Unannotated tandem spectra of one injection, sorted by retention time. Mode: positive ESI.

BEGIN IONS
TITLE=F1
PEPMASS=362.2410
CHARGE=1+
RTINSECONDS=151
305.157 5
362.241 100
END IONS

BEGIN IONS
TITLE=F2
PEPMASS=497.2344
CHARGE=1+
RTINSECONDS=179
181.050 1
438.239 2
439.241 1
479.246 2
497.236 100
END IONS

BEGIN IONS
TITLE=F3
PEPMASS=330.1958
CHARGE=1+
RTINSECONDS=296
81.070 1
95.085 2
99.080 1
107.086 1
109.101 1
123.080 2
125.096 2
137.060 2
141.091 2
183.081 2
211.075 2
238.062 2
243.102 1
253.086 1
271.096 2
293.211 2
315.086 2
330.196 100
END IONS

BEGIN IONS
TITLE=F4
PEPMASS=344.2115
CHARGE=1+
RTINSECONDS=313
240.232 12
241.235 3
328.179 1
329.187 1
344.211 100
END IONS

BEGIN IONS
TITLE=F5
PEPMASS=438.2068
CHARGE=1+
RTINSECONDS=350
397.180 100
398.183 15
415.191 3
438.205 20
END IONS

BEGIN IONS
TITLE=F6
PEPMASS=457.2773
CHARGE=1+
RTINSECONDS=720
59.060 2
80.948 1
89.059 1
409.180 1
457.277 100
END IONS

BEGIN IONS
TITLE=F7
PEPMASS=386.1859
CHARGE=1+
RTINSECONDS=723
90.977 5
358.191 100
359.194 16
386.184 11
END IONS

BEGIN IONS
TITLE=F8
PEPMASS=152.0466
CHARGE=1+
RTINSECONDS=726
57.935 6
69.994 100
70.991 25
74.938 8
91.009 7
97.953 5
98.961 13
100.957 3
115.964 25
117.959 6
138.980 2
END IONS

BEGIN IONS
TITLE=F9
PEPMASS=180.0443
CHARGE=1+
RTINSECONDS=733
56.965 83
72.937 6
97.991 43
98.961 7
111.968 15
113.964 30
116.002 22
116.972 100
129.979 7
131.974 15
139.018 10
139.964 4
139.988 76
147.044 3
148.962 5
154.990 8
157.974 6
171.978 3
END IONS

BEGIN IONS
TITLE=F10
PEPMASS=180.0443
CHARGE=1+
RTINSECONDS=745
56.942 3
56.965 27
70.942 19
72.937 11
88.952 8
90.948 4
97.991 14
111.968 100
113.964 51
116.002 8
116.972 35
129.979 47
131.974 27
139.963 28
139.988 21
152.995 12
154.990 8
157.974 39
END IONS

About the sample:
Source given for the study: built environment
Instrument: Q Exactive
Sample: setting: teaching building; extract: 50% ethanol; method: C18 positive ESI Q Exactive Plus; surface location: floor_addIfOfficeOrLab; material: metal surface swab
Dataset: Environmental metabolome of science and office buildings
